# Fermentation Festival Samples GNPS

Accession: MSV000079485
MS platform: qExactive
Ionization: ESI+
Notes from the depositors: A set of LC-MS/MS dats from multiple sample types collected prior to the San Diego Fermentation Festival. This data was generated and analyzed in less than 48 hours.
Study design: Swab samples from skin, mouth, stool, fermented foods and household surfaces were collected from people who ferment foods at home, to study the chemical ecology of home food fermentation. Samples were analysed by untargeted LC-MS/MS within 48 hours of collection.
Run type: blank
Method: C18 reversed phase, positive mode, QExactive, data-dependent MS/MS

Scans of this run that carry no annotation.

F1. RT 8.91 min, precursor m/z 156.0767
mass=156.0780;height=129
mass=139.1228;height=84
mass=139.0740;height=431
mass=114.0665;height=170
mass=112.0872;height=52
mass=110.0715;height=999

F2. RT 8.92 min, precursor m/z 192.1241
mass=192.1239;height=999
mass=175.0976;height=377
mass=152.1056;height=147
mass=151.0977;height=588
mass=150.1019;height=155
mass=149.0822;height=156
mass=134.0713;height=141
mass=112.0874;height=198
mass=110.0717;height=363
mass=109.0762;height=195

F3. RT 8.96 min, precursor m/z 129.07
mass=112.0953;height=999
mass=111.0918;height=98
mass=111.0804;height=60

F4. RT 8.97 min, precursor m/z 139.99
mass=123.0918;height=152
mass=123.0554;height=40
mass=122.0714;height=453
mass=116.9721;height=999
mass=111.0919;height=41

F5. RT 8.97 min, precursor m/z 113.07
mass=113.1075;height=999
mass=113.0904;height=674
mass=113.0836;height=149
mass=113.0713;height=514
mass=113.0599;height=120

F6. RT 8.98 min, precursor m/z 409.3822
mass=409.3839;height=579
mass=271.2404;height=468
mass=231.2105;height=863
mass=191.1787;height=428
mass=163.1475;height=423
mass=149.1325;height=641
mass=137.1326;height=808
mass=123.1168;height=592
mass=121.1014;height=430
mass=109.1014;height=999

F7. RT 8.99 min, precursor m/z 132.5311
mass=118.9675;height=284
mass=117.9597;height=999
mass=116.9721;height=65
mass=115.9643;height=121
mass=115.0864;height=36
mass=113.9638;height=223
mass=112.0358;height=156
mass=105.0703;height=146
mass=101.0103;height=42
mass=100.9567;height=31

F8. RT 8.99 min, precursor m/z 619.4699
mass=619.4684;height=999
mass=284.2660;height=362
mass=283.2623;height=381
mass=270.2517;height=34
mass=269.2469;height=62
mass=211.0938;height=950
mass=209.0781;height=305

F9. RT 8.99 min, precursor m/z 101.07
mass=101.1076;height=468
mass=101.0793;height=145
mass=101.0713;height=999
mass=101.0349;height=581

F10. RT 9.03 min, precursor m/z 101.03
mass=101.1077;height=333
mass=101.0793;height=137
mass=101.0714;height=999
mass=101.0350;height=795

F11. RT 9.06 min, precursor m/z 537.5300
mass=299.3051;height=131
mass=282.2787;height=999
mass=281.2947;height=245

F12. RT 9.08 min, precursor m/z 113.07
mass=113.1075;height=999
mass=113.0904;height=581
mass=113.0837;height=123
mass=113.0713;height=427
mass=113.0599;height=119

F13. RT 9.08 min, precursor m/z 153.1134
mass=153.1134;height=618
mass=136.0868;height=298
mass=135.1166;height=45
mass=117.9596;height=40
mass=112.0871;height=999
mass=112.0359;height=37
mass=111.0918;height=189
mass=111.0800;height=70
mass=110.0715;height=123
mass=101.0115;height=47

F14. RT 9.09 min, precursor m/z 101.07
mass=101.1077;height=439
mass=101.0793;height=131
mass=101.0714;height=999
mass=101.0350;height=689

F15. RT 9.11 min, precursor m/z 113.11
mass=113.1075;height=999
mass=113.0906;height=761
mass=113.0838;height=137
mass=113.0713;height=461
mass=113.0601;height=147

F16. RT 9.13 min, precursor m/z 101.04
mass=101.1077;height=362
mass=101.0792;height=135
mass=101.0714;height=999
mass=101.0349;height=842

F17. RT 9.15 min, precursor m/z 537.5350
mass=299.3052;height=128
mass=282.2787;height=999
mass=281.2947;height=227

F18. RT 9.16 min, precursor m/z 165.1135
mass=165.1135;height=999
mass=148.0868;height=307
mass=138.1024;height=90
mass=125.0947;height=146
mass=124.0870;height=679
mass=123.0918;height=118
mass=123.0665;height=132
mass=122.0714;height=177
mass=111.0919;height=116
mass=107.0606;height=90

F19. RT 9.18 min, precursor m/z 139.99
mass=123.0917;height=143
mass=123.0552;height=44
mass=122.0714;height=464
mass=116.9721;height=999
mass=111.0920;height=48

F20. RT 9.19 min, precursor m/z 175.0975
mass=175.0975;height=999
mass=158.0715;height=109
mass=157.1007;height=54
mass=148.0867;height=102
mass=135.0788;height=209
mass=134.0715;height=374
mass=119.0855;height=56
mass=107.0607;height=86

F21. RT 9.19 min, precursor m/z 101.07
mass=101.1076;height=404
mass=101.0713;height=999
mass=101.0349;height=643

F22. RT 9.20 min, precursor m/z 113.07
mass=113.1075;height=999
mass=113.0904;height=736
mass=113.0838;height=110
mass=113.0713;height=511
mass=113.0598;height=111

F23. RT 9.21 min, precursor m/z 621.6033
mass=525.7796;height=37
mass=411.2062;height=36
mass=344.0630;height=36
mass=299.3054;height=298
mass=282.2785;height=999
mass=281.2944;height=361
mass=211.0937;height=130

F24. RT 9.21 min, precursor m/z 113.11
mass=113.1076;height=999
mass=110.9806;height=18

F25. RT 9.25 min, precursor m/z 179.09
mass=179.0926;height=216
mass=162.1028;height=32
mass=138.1023;height=48
mass=137.0821;height=999
mass=120.0556;height=36

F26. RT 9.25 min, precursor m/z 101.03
mass=101.1077;height=320
mass=101.0793;height=127
mass=101.0714;height=999
mass=101.0349;height=776

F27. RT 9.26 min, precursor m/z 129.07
mass=112.0953;height=999
mass=111.0919;height=108
mass=111.0809;height=45

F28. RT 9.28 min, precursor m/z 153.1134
mass=153.1134;height=528
mass=136.0868;height=271
mass=135.1167;height=37
mass=112.0872;height=999
mass=111.0919;height=208
mass=111.0802;height=63
mass=110.0716;height=114
mass=109.0763;height=35
mass=107.0856;height=30

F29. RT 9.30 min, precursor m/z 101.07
mass=101.1077;height=441
mass=101.0713;height=999
mass=101.0349;height=705

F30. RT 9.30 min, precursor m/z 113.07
mass=113.1075;height=999
mass=113.0904;height=764
mass=113.0837;height=127
mass=113.0713;height=467
mass=113.0600;height=105

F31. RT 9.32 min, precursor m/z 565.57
mass=327.3360;height=127
mass=310.3098;height=898
mass=309.3262;height=195
mass=299.3063;height=140
mass=282.2787;height=999
mass=281.2948;height=219

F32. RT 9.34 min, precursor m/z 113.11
mass=113.1075;height=999
mass=113.0905;height=739
mass=113.0839;height=106
mass=113.0713;height=432
mass=113.0599;height=104

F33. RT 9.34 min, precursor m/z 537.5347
mass=299.3051;height=134
mass=282.2787;height=999
mass=281.2947;height=224

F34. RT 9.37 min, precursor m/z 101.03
mass=101.1078;height=306
mass=101.0792;height=127
mass=101.0713;height=999
mass=101.0349;height=832

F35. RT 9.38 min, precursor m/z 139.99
mass=123.0919;height=148
mass=123.0553;height=43
mass=122.0714;height=487
mass=116.9721;height=999
mass=111.0918;height=41

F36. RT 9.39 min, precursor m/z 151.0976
mass=151.0976;height=999
mass=134.0711;height=95
mass=124.0870;height=130
mass=123.0795;height=32
mass=111.0794;height=732
mass=110.0715;height=496
mass=109.1014;height=23
mass=109.0763;height=92
mass=109.0647;height=34
mass=107.0858;height=66

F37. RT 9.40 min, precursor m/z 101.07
mass=101.1076;height=371
mass=101.0792;height=141
mass=101.0713;height=999
mass=101.0349;height=699

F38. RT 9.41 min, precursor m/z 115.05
mass=115.1234;height=198
mass=115.0951;height=874
mass=115.0870;height=336
mass=115.0756;height=294
mass=115.0503;height=999

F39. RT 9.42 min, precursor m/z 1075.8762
mass=769.6711;height=237
mass=601.4864;height=558
mass=325.0774;height=208
mass=281.1045;height=192
mass=267.0899;height=196
mass=247.0103;height=224
mass=229.0013;height=999
mass=214.9856;height=322
mass=213.0063;height=319
mass=171.0131;height=224

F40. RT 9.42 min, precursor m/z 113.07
mass=113.1074;height=999
mass=113.0906;height=873
mass=113.0838;height=169
mass=113.0713;height=561
mass=113.0598;height=138
mass=113.0236;height=24

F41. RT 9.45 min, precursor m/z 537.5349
mass=299.3051;height=135
mass=282.2786;height=999
mass=281.2946;height=228

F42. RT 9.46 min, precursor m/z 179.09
mass=179.0925;height=251
mass=162.1025;height=50
mass=161.0819;height=33
mass=138.1023;height=64
mass=137.0821;height=999
mass=136.0871;height=32
mass=120.0559;height=41
mass=110.0716;height=42

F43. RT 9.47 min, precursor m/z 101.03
mass=101.1076;height=338
mass=101.0713;height=999
mass=101.0349;height=760

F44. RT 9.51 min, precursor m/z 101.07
mass=101.1077;height=371
mass=101.0713;height=999
mass=101.0349;height=626

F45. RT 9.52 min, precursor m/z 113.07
mass=113.1074;height=999
mass=113.0905;height=818
mass=113.0838;height=144
mass=113.0713;height=496
mass=113.0599;height=119

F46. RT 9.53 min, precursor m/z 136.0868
mass=136.0868;height=999
mass=121.1013;height=37
mass=121.0636;height=14
mass=119.0602;height=70
mass=109.0763;height=275
mass=109.0108;height=16
mass=108.0565;height=11
mass=107.0607;height=16

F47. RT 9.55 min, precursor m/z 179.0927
mass=179.0927;height=195
mass=162.1023;height=41
mass=138.1024;height=53
mass=137.0821;height=999
mass=120.0557;height=42

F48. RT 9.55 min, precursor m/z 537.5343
mass=299.3050;height=137
mass=282.2787;height=999
mass=281.2946;height=204

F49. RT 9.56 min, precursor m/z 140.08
mass=140.0817;height=733
mass=123.0918;height=146
mass=123.0554;height=42
mass=122.0714;height=437
mass=116.9721;height=999
mass=111.0922;height=37

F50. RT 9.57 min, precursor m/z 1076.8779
mass=770.6762;height=253
mass=602.4900;height=427
mass=601.4843;height=304
mass=267.0898;height=193
mass=247.0117;height=225
mass=230.0018;height=259
mass=229.0013;height=999
mass=214.9853;height=361
mass=213.0068;height=332
mass=171.0137;height=193

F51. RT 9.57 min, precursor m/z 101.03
mass=101.1078;height=294
mass=101.0714;height=999
mass=101.0350;height=756

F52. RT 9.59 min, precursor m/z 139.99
mass=123.0918;height=125
mass=123.0554;height=34
mass=122.0713;height=430
mass=116.9721;height=999
mass=111.0918;height=36

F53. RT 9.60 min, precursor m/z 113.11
mass=113.1075;height=999
mass=113.0905;height=878
mass=113.0837;height=121
mass=113.0713;height=577
mass=113.0598;height=107

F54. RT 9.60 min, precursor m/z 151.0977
mass=151.0977;height=999
mass=134.0713;height=107
mass=133.1010;height=23
mass=124.0871;height=131
mass=123.0800;height=37
mass=111.0793;height=692
mass=110.0715;height=503
mass=109.0763;height=80
mass=109.0649;height=24
mass=107.0860;height=50

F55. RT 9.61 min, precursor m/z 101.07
mass=101.1077;height=402
mass=101.0713;height=999
mass=101.0349;height=649

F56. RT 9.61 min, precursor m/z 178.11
mass=178.1085;height=999
mass=161.0813;height=249
mass=151.0979;height=110
mass=150.0262;height=36
mass=137.0820;height=950
mass=136.0868;height=673
mass=120.0558;height=45
mass=112.0869;height=42
mass=111.0793;height=60
mass=110.0715;height=444

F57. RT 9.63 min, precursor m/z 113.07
mass=113.1074;height=999
mass=113.0903;height=863
mass=113.0837;height=115
mass=113.0714;height=552
mass=113.0598;height=117

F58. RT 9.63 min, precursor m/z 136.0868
mass=136.0867;height=999
mass=121.1013;height=38
mass=121.0639;height=11
mass=119.0603;height=77
mass=109.0762;height=295
mass=109.0110;height=17
mass=108.0891;height=9
mass=107.0857;height=11
mass=107.0607;height=9

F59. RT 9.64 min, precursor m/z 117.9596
mass=106.0300;height=85
mass=106.0220;height=106
mass=100.1124;height=999

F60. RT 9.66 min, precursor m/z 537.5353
mass=299.3050;height=144
mass=282.2786;height=999
mass=281.2946;height=218
